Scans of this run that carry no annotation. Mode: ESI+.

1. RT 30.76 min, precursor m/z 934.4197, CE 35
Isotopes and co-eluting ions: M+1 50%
ProductMz: 616.277; 617.214; 634.311; 733.253; 802.241; 803.265; 872.303; 899.469; 900.291; 901.336; 906.124; 916.424; 917.282; 918.346
Abundance: 4; 4; 8; 4; 4; 4; 4; 17; 23; 6; 4; 70; 100; 25

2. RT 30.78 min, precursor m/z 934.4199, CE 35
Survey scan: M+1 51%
ProductMz: 616.107; 617.216; 634.221; 802.445; 872.217; 889.283; 899.443; 900.259; 901.233; 906.220; 916.457; 917.339; 918.258
Abundance: 3; 2; 3; 3; 3; 2; 14; 19; 5; 3; 48; 100; 21

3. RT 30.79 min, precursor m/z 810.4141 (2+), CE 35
ProductMz: 665.925; 679.853; 680.552; 722.616; 736.321; 737.036; 787.913; 788.690; 793.179; 802.132; 1065.510; 1164.508; 1165.444; 1221.510
Abundance: 13; 49; 50; 25; 84; 100; 20; 13; 11; 12; 13; 32; 21; 13

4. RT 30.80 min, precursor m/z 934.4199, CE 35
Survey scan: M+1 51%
ProductMz: 616.267; 617.206; 634.272; 733.236; 802.299; 872.269; 889.203; 899.450; 900.307; 901.234; 906.217; 916.245; 917.252; 918.268
Abundance: 3; 3; 7; 3; 4; 3; 3; 14; 19; 6; 3; 41; 100; 24

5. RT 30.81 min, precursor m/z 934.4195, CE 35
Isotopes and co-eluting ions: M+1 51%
ProductMz: 616.315; 617.262; 634.330; 802.245; 820.156; 872.256; 889.152; 899.376; 900.227; 901.241; 906.201; 916.422; 917.311; 918.282
Abundance: 3; 2; 3; 2; 2; 3; 3; 12; 21; 5; 3; 53; 100; 16

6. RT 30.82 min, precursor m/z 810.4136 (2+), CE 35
ProductMz: 665.847; 666.654; 679.804; 680.525; 722.647; 736.349; 737.067; 787.865; 788.671; 802.100; 1065.408; 1164.482; 1165.475; 1221.483
Abundance: 13; 11; 38; 45; 21; 100; 86; 13; 17; 14; 12; 28; 17; 10

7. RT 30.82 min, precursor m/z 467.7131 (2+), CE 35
ProductMz: 262.170; 388.200; 410.579; 436.645; 445.350; 450.721; 453.630; 454.348; 459.032; 530.034; 673.244; 818.182; 835.251; 836.274
Abundance: 10; 13; 7; 9; 55; 100; 23; 11; 39; 6; 11; 6; 11; 6

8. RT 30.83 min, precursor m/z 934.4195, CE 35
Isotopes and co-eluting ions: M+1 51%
ProductMz: 616.176; 617.177; 634.258; 733.246; 802.279; 872.392; 889.280; 890.307; 899.320; 900.270; 901.203; 916.394; 917.279; 918.240
Abundance: 4; 4; 7; 3; 4; 3; 3; 5; 12; 23; 10; 53; 100; 36

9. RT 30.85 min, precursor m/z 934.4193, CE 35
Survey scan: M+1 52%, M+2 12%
ProductMz: 616.205; 634.303; 802.412; 872.197; 889.290; 899.185; 900.268; 901.281; 906.174; 915.681; 916.499; 917.298; 918.249
Abundance: 3; 3; 2; 2; 3; 11; 22; 4; 3; 2; 48; 100; 21

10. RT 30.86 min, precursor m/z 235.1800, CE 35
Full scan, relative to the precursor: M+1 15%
ProductMz: 86.058; 87.129; 166.170
Abundance: 100; 6; 4

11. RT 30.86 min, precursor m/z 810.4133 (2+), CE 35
ProductMz: 666.125; 680.138; 680.985; 723.167; 736.690; 737.430; 788.671; 802.115; 1065.435; 1066.521; 1164.458; 1165.488; 1221.450; 1222.569
Abundance: 14; 56; 14; 12; 100; 26; 12; 62; 9; 8; 19; 20; 7; 8

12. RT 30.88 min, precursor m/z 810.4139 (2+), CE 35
ProductMz: 666.125; 679.792; 680.395; 681.191; 722.340; 723.043; 736.574; 737.533; 788.089; 801.743; 1065.435; 1164.479; 1165.526; 1221.552
Abundance: 17; 30; 27; 11; 7; 8; 100; 22; 17; 15; 9; 18; 15; 9

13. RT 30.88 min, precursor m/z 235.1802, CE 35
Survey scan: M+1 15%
ProductMz: 86.023; 87.104; 166.137
Abundance: 100; 6; 4

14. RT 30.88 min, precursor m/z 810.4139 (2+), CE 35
ProductMz: 666.056; 679.804; 680.623; 722.776; 736.584; 737.584; 788.145; 789.061; 793.520; 801.880; 1065.458; 1164.483; 1165.551; 1221.515
Abundance: 13; 29; 38; 12; 100; 24; 17; 5; 5; 33; 10; 22; 11; 8

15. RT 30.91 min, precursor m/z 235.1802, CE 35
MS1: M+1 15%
ProductMz: 86.035; 87.137; 166.140
Abundance: 100; 6; 3

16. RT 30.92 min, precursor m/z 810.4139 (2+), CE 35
ProductMz: 665.865; 666.580; 680.091; 681.046; 722.630; 736.346; 737.090; 787.869; 788.629; 801.906; 1065.395; 1164.498; 1165.520; 1221.501
Abundance: 13; 13; 83; 20; 17; 97; 100; 12; 16; 53; 13; 33; 21; 11

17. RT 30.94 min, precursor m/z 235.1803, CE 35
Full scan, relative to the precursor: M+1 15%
ProductMz: 86.056; 87.034; 166.155
Abundance: 100; 5; 4

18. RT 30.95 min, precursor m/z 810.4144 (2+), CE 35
ProductMz: 666.106; 679.844; 680.499; 722.330; 723.120; 736.635; 737.638; 788.054; 801.912; 1065.501; 1164.451; 1165.527; 1221.514; 1222.620
Abundance: 10; 25; 28; 7; 7; 100; 22; 14; 32; 7; 18; 11; 6; 5

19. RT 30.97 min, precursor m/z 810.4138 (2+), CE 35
ProductMz: 666.031; 679.803; 680.562; 722.578; 736.348; 737.066; 737.933; 787.911; 788.643; 801.959; 1065.407; 1164.477; 1165.488; 1221.522
Abundance: 21; 46; 57; 20; 100; 99; 11; 20; 15; 54; 14; 31; 20; 17

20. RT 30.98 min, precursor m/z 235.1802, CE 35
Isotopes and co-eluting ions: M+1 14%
ProductMz: 86.027; 87.047; 166.155
Abundance: 100; 6; 4

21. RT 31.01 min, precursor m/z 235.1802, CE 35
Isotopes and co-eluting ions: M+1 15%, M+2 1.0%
ProductMz: 86.032; 87.069; 166.146
Abundance: 100; 6; 4

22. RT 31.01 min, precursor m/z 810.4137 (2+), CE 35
ProductMz: 665.763; 666.516; 680.135; 681.149; 722.634; 736.609; 737.550; 788.031; 793.198; 801.999; 1065.406; 1164.531; 1165.525; 1221.476
Abundance: 7; 8; 52; 10; 12; 100; 19; 16; 6; 30; 8; 19; 11; 8

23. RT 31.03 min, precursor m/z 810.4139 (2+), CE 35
ProductMz: 666.125; 680.050; 681.013; 722.674; 736.591; 737.586; 787.910; 788.564; 801.844; 1065.514; 1164.461; 1165.554; 1221.518; 1222.612
Abundance: 12; 47; 10; 14; 100; 16; 11; 8; 13; 7; 18; 12; 7; 6

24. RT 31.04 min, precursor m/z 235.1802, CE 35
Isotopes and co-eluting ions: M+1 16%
ProductMz: 86.050; 87.095; 166.118
Abundance: 100; 6; 3

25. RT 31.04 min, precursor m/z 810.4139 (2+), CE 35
ProductMz: 666.000; 680.090; 681.001; 722.669; 736.375; 737.058; 738.142; 788.069; 801.934; 1065.463; 1164.457; 1165.521; 1221.503; 1222.593
Abundance: 19; 85; 11; 20; 94; 100; 11; 24; 48; 12; 29; 18; 12; 9

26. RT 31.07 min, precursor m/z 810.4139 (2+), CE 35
ProductMz: 666.049; 679.756; 680.550; 722.664; 736.613; 737.644; 787.936; 788.665; 801.836; 802.497; 1065.465; 1164.433; 1165.486; 1221.511
Abundance: 13; 29; 30; 12; 100; 20; 11; 11; 27; 9; 8; 19; 13; 7

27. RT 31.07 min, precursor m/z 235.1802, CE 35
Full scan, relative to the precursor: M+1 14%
ProductMz: 86.025; 87.042; 166.149
Abundance: 100; 6; 3

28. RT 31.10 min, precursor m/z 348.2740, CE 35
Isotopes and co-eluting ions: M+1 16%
ProductMz: 155.060; 173.020; 190.110; 195.128; 212.888; 277.252; 295.062; 312.344; 313.020; 330.112; 331.248
Abundance: 23; 100; 2; 6; 57; 2; 49; 11; 41; 5; 2

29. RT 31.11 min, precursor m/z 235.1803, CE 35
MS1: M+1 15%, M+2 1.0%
ProductMz: 86.049; 87.063; 166.008
Abundance: 100; 6; 3

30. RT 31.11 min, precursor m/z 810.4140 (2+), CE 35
ProductMz: 666.474; 680.163; 681.049; 723.087; 736.170; 736.873; 788.204; 801.866; 802.506; 1065.399; 1066.468; 1164.502; 1165.514; 1221.489
Abundance: 12; 51; 8; 11; 7; 100; 13; 29; 28; 6; 6; 15; 16; 7

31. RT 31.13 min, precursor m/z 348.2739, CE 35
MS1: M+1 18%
ProductMz: 109.096; 155.013; 173.060; 190.204; 195.166; 213.024; 277.215; 295.072; 312.102; 313.002; 330.146
Abundance: 2; 26; 100; 2; 5; 48; 3; 54; 12; 51; 5

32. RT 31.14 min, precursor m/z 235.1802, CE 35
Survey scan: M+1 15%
ProductMz: 86.070; 87.075; 166.111
Abundance: 100; 5; 4

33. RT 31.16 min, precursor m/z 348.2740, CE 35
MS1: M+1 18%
ProductMz: 155.140; 172.956; 190.096; 195.109; 212.907; 277.199; 295.140; 312.389; 313.007; 330.208
Abundance: 26; 100; 2; 5; 53; 3; 51; 15; 36; 4

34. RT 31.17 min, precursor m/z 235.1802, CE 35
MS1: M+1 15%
ProductMz: 86.042; 87.056; 166.057
Abundance: 100; 6; 3

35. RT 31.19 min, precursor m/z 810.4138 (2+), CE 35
ProductMz: 665.836; 666.564; 680.043; 681.058; 722.593; 736.303; 737.028; 787.943; 788.638; 801.781; 1065.452; 1164.439; 1165.536; 1221.571
Abundance: 9; 14; 84; 15; 20; 78; 100; 18; 12; 24; 14; 30; 19; 12

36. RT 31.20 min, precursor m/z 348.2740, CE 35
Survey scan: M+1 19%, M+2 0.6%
ProductMz: 155.140; 172.902; 190.126; 195.142; 212.908; 277.292; 295.055; 312.189; 312.915; 330.152
Abundance: 22; 100; 2; 5; 59; 3; 46; 2; 44; 4

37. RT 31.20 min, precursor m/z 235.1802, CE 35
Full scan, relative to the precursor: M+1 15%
ProductMz: 86.039; 166.157
Abundance: 100; 4

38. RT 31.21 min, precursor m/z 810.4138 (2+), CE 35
ProductMz: 665.892; 666.586; 679.886; 680.556; 722.706; 736.639; 737.462; 788.569; 802.057; 1065.394; 1164.411; 1165.530; 1221.500; 1222.532
Abundance: 8; 9; 28; 38; 12; 100; 23; 14; 60; 8; 17; 16; 8; 8

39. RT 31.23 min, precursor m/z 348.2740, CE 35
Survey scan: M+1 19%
ProductMz: 155.080; 173.001; 195.132; 213.148; 277.244; 295.139; 312.061; 312.927; 330.165
Abundance: 23; 100; 6; 72; 2; 50; 8; 43; 5

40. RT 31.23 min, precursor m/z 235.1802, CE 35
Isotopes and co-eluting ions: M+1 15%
ProductMz: 86.040; 87.123; 166.094
Abundance: 100; 6; 4

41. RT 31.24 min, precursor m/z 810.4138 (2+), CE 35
ProductMz: 666.241; 680.174; 680.940; 722.759; 736.452; 737.088; 788.273; 801.846; 802.476; 1065.510; 1066.533; 1164.484; 1165.500; 1222.532
Abundance: 18; 71; 17; 16; 48; 100; 17; 27; 46; 10; 10; 20; 22; 10

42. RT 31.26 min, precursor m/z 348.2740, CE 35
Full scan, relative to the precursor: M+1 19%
ProductMz: 155.138; 173.036; 195.160; 212.887; 295.096; 312.212; 312.930; 330.219
Abundance: 10; 41; 8; 100; 27; 7; 25; 2

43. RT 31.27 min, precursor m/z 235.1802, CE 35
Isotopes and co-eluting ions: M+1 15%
ProductMz: 86.063; 87.151; 166.061
Abundance: 100; 5; 4

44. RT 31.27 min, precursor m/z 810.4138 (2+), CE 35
ProductMz: 665.872; 666.547; 680.319; 722.743; 736.341; 737.038; 788.242; 801.898; 802.525; 1065.456; 1164.489; 1165.495; 1221.528; 1222.511
Abundance: 11; 10; 75; 16; 46; 100; 17; 39; 34; 9; 20; 18; 8; 7

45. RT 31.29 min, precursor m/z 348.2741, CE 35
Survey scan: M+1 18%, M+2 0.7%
ProductMz: 155.062; 172.974; 195.066; 213.085; 295.101; 312.182; 312.968
Abundance: 6; 25; 9; 100; 25; 3; 23

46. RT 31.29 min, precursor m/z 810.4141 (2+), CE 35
ProductMz: 666.199; 679.821; 680.581; 722.635; 736.402; 737.042; 788.108; 793.152; 802.003; 1065.467; 1164.504; 1165.543; 1221.516; 1222.562
Abundance: 21; 54; 43; 20; 100; 94; 27; 9; 21; 14; 32; 18; 13; 10

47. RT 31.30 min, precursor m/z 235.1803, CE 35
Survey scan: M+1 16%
ProductMz: 86.082; 87.073; 151.045; 166.148
Abundance: 100; 56; 5; 41

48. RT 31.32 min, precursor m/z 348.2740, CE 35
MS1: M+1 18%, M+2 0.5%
ProductMz: 172.974; 195.107; 212.877; 295.099; 312.150; 312.870
Abundance: 9; 8; 100; 18; 4; 15

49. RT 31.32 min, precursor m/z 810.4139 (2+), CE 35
ProductMz: 665.800; 666.559; 680.061; 681.055; 722.361; 723.048; 736.378; 737.049; 788.119; 801.802; 1065.438; 1164.438; 1165.494; 1222.523
Abundance: 12; 17; 91; 19; 14; 12; 100; 93; 28; 22; 14; 35; 21; 12

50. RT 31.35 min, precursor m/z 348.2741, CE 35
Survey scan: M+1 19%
ProductMz: 172.939; 195.073; 212.254; 212.953; 295.093; 312.080; 312.814
Abundance: 8; 8; 15; 100; 18; 4; 20

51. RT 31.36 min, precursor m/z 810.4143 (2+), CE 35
ProductMz: 666.081; 680.027; 681.023; 722.651; 736.358; 737.061; 787.986; 788.886; 801.781; 1065.453; 1164.444; 1165.537; 1221.438; 1222.473
Abundance: 23; 84; 16; 22; 100; 87; 21; 8; 21; 13; 30; 20; 9; 9

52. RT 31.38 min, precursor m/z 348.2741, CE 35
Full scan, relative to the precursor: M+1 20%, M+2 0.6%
ProductMz: 155.148; 172.974; 195.208; 213.032; 295.104; 312.752
Abundance: 4; 16; 9; 100; 20; 24

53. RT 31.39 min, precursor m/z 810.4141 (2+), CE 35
ProductMz: 666.064; 679.817; 680.461; 681.138; 722.484; 723.128; 736.542; 737.532; 788.026; 801.758; 1065.463; 1164.474; 1165.531; 1221.552
Abundance: 13; 30; 18; 10; 8; 6; 100; 21; 13; 12; 8; 17; 12; 8

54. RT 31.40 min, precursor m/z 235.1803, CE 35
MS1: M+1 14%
ProductMz: 86.070; 87.068; 151.008; 166.050; 221.212
Abundance: 100; 54; 5; 44; 2

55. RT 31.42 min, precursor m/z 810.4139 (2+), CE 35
ProductMz: 665.853; 666.544; 680.077; 681.139; 722.329; 736.395; 737.068; 788.128; 793.770; 801.793; 1065.439; 1164.463; 1165.509; 1221.658
Abundance: 14; 11; 81; 14; 13; 100; 93; 27; 11; 26; 12; 35; 21; 13

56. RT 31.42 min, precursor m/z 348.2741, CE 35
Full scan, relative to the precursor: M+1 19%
ProductMz: 155.063; 172.975; 195.184; 212.923; 263.151; 277.183; 295.097; 311.703; 312.844; 330.089
Abundance: 15; 64; 9; 100; 3; 2; 35; 2; 37; 3

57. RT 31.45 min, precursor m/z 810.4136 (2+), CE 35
ProductMz: 665.882; 666.562; 680.110; 681.003; 722.576; 736.613; 737.554; 788.198; 793.082; 801.783; 1065.438; 1164.485; 1165.481; 1221.569
Abundance: 7; 8; 53; 7; 12; 100; 17; 18; 5; 11; 8; 19; 12; 9

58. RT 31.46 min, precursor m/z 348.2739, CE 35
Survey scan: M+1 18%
ProductMz: 155.136; 172.946; 195.141; 213.092; 263.240; 277.219; 295.113; 312.280; 313.077; 329.289; 330.159
Abundance: 23; 100; 3; 35; 2; 3; 38; 17; 26; 2; 3

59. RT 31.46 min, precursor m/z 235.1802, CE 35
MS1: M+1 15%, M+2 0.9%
ProductMz: 86.035; 87.047; 166.150
Abundance: 100; 6; 4

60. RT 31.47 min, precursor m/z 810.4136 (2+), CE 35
ProductMz: 665.906; 666.522; 680.123; 681.082; 723.078; 736.643; 737.469; 788.221; 802.045; 1065.487; 1164.518; 1165.524; 1221.530; 1222.538
Abundance: 9; 9; 56; 11; 13; 100; 22; 14; 62; 9; 19; 17; 9; 6

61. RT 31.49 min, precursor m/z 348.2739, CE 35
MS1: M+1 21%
ProductMz: 155.129; 172.907; 212.915; 277.265; 295.107; 311.945; 312.967; 330.023
Abundance: 25; 100; 15; 2; 34; 4; 31; 4

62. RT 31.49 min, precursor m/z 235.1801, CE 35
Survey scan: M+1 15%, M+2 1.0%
ProductMz: 86.054; 87.097; 166.056
Abundance: 100; 7; 4

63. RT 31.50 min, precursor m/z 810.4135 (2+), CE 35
ProductMz: 666.530; 679.762; 680.381; 681.065; 722.767; 736.704; 737.511; 787.926; 788.746; 801.798; 802.496; 1066.442; 1164.466; 1165.464
Abundance: 10; 19; 34; 10; 12; 100; 20; 7; 14; 27; 33; 7; 14; 17

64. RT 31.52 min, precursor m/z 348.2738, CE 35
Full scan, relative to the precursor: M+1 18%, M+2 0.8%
ProductMz: 155.096; 172.944; 212.967; 295.085; 311.865; 312.925; 330.216
Abundance: 23; 100; 9; 35; 4; 28; 3

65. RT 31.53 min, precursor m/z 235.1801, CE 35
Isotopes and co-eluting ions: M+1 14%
ProductMz: 86.050; 87.074; 166.046
Abundance: 100; 6; 3

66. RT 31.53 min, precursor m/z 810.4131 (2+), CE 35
ProductMz: 666.540; 679.871; 680.551; 722.771; 736.377; 737.035; 788.534; 801.918; 802.529; 1065.438; 1164.479; 1165.503; 1221.507; 1222.495
Abundance: 14; 28; 55; 18; 48; 100; 17; 42; 22; 9; 19; 19; 9; 10

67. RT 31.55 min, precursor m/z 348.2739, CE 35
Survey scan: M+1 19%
ProductMz: 155.054; 173.017; 212.956; 295.167; 312.094; 312.957; 330.117
Abundance: 24; 100; 6; 33; 8; 26; 4

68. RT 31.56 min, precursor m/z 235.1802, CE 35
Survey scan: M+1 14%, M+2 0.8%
ProductMz: 86.054; 87.058; 166.040
Abundance: 100; 6; 4

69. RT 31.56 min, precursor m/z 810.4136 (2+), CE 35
ProductMz: 665.840; 666.663; 680.328; 722.679; 736.427; 737.114; 788.226; 802.172; 1065.432; 1066.437; 1164.484; 1165.495; 1221.531; 1222.528
Abundance: 8; 17; 91; 22; 66; 100; 18; 92; 10; 9; 22; 26; 10; 14

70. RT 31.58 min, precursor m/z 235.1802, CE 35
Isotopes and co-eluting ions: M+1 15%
ProductMz: 86.052; 87.041; 166.183
Abundance: 100; 6; 5

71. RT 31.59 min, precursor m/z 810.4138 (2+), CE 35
ProductMz: 666.040; 679.739; 680.453; 681.069; 722.702; 727.871; 736.368; 737.111; 788.027; 802.148; 1065.402; 1164.446; 1165.557; 1221.512
Abundance: 15; 39; 36; 16; 18; 8; 80; 100; 26; 42; 11; 32; 14; 9

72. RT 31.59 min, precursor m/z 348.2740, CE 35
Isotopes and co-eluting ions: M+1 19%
ProductMz: 155.126; 172.994; 213.000; 277.174; 295.117; 311.057; 312.160; 313.057; 330.236
Abundance: 30; 100; 5; 4; 37; 3; 7; 23; 7

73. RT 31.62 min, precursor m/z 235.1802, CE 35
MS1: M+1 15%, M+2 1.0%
ProductMz: 86.069; 87.086; 166.078
Abundance: 100; 6; 4

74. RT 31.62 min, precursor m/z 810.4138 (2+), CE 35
ProductMz: 666.537; 679.891; 680.658; 722.380; 723.123; 736.395; 737.146; 788.072; 801.770; 802.504; 1065.447; 1164.410; 1165.510; 1221.526
Abundance: 15; 50; 45; 12; 9; 89; 100; 26; 43; 13; 12; 30; 18; 14

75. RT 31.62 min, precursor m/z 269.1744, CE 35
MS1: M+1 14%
ProductMz: 81.107; 93.059; 95.042; 111.126; 117.066; 121.050; 131.034; 133.142; 135.101; 149.094; 159.125; 177.098; 195.076; 251.289
Abundance: 13; 13; 8; 7; 7; 9; 5; 8; 21; 95; 56; 49; 100; 7

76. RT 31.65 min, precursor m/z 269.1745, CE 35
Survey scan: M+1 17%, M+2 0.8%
ProductMz: 81.023; 93.018; 95.079; 107.074; 121.051; 133.108; 135.078; 149.107; 150.153; 159.095; 177.163; 195.059; 196.130; 251.215
Abundance: 13; 14; 7; 7; 9; 7; 22; 100; 7; 54; 45; 96; 7; 8

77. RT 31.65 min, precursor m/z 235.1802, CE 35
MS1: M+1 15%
ProductMz: 86.043; 87.090; 166.046
Abundance: 100; 6; 3

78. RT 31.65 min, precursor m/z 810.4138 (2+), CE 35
ProductMz: 666.328; 680.250; 681.084; 723.084; 736.398; 737.039; 788.451; 802.213; 803.019; 1065.558; 1164.508; 1165.532; 1166.566; 1222.526
Abundance: 17; 57; 12; 13; 16; 100; 21; 56; 9; 7; 11; 19; 7; 9

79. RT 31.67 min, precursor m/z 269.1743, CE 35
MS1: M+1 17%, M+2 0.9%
ProductMz: 81.042; 93.049; 95.113; 107.082; 121.103; 133.178; 135.063; 149.106; 159.159; 160.178; 177.135; 195.109; 196.081; 251.160
Abundance: 12; 12; 7; 7; 10; 7; 22; 100; 49; 7; 38; 86; 11; 7

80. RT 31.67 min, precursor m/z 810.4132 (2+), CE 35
ProductMz: 665.849; 679.814; 680.482; 722.410; 723.101; 736.620; 737.597; 788.074; 793.415; 802.092; 1065.438; 1164.482; 1165.514; 1221.489
Abundance: 10; 25; 29; 7; 8; 100; 16; 15; 6; 11; 8; 18; 13; 8

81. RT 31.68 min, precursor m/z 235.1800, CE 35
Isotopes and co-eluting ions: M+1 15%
ProductMz: 86.060; 166.060
Abundance: 100; 4

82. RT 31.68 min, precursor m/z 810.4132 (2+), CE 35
ProductMz: 666.499; 680.103; 680.919; 722.698; 736.347; 737.060; 788.685; 801.856; 802.534; 1065.455; 1164.439; 1165.516; 1221.531; 1222.617
Abundance: 15; 70; 11; 17; 48; 100; 16; 48; 30; 10; 23; 19; 9; 9

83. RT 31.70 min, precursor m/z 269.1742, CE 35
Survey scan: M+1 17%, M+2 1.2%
ProductMz: 81.040; 93.073; 95.115; 96.983; 111.108; 121.154; 135.067; 149.131; 150.148; 159.104; 177.118; 195.095; 196.071; 251.240
Abundance: 12; 11; 7; 6; 7; 9; 22; 100; 10; 55; 44; 95; 10; 8

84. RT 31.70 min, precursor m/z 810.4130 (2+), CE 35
ProductMz: 665.862; 666.590; 680.092; 681.127; 722.600; 736.343; 737.104; 788.152; 793.130; 801.779; 1065.415; 1164.538; 1165.584; 1221.529
Abundance: 12; 12; 87; 15; 19; 100; 99; 23; 11; 18; 13; 32; 15; 14

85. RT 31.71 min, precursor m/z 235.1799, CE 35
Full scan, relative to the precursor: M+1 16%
ProductMz: 86.030; 87.025; 166.079
Abundance: 100; 6; 3

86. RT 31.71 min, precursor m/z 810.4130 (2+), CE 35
ProductMz: 666.567; 679.823; 680.515; 722.684; 736.361; 737.070; 788.217; 801.841; 802.542; 1065.507; 1164.448; 1165.514; 1221.521; 1222.545
Abundance: 13; 25; 59; 19; 56; 100; 17; 45; 38; 12; 22; 22; 9; 10

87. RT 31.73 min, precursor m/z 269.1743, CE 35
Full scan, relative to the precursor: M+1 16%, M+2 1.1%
ProductMz: 81.036; 93.106; 107.139; 117.107; 121.124; 133.021; 135.115; 149.167; 150.170; 159.085; 177.119; 195.113; 196.235; 251.264
Abundance: 13; 13; 7; 8; 12; 10; 22; 100; 10; 59; 45; 94; 7; 13

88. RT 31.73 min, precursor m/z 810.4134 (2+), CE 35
ProductMz: 665.865; 666.567; 680.101; 681.141; 722.612; 736.363; 737.060; 788.080; 793.134; 802.042; 1065.530; 1164.515; 1165.492; 1221.527
Abundance: 14; 13; 82; 17; 22; 100; 92; 22; 11; 20; 12; 27; 17; 11

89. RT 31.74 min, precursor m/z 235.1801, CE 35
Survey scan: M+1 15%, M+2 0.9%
ProductMz: 86.052; 87.125; 166.075
Abundance: 100; 5; 4

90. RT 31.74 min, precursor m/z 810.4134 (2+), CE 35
ProductMz: 665.852; 666.573; 680.142; 681.052; 723.272; 736.693; 737.480; 788.543; 802.117; 1065.411; 1164.501; 1165.512; 1221.515; 1222.518
Abundance: 7; 9; 53; 8; 9; 100; 14; 12; 48; 7; 19; 15; 8; 6

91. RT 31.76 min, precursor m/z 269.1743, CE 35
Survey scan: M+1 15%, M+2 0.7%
ProductMz: 81.040; 93.005; 95.112; 121.142; 133.130; 135.044; 136.149; 149.118; 150.161; 159.127; 177.129; 195.038; 196.043; 251.289
Abundance: 13; 13; 9; 12; 8; 24; 9; 100; 9; 56; 48; 98; 10; 21

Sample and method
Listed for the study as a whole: Jatropha curcas, blank sample
MS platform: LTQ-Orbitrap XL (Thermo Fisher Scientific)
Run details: dev stage: stage 2; tissue: fruit; organism: Jatropha curcas
Project: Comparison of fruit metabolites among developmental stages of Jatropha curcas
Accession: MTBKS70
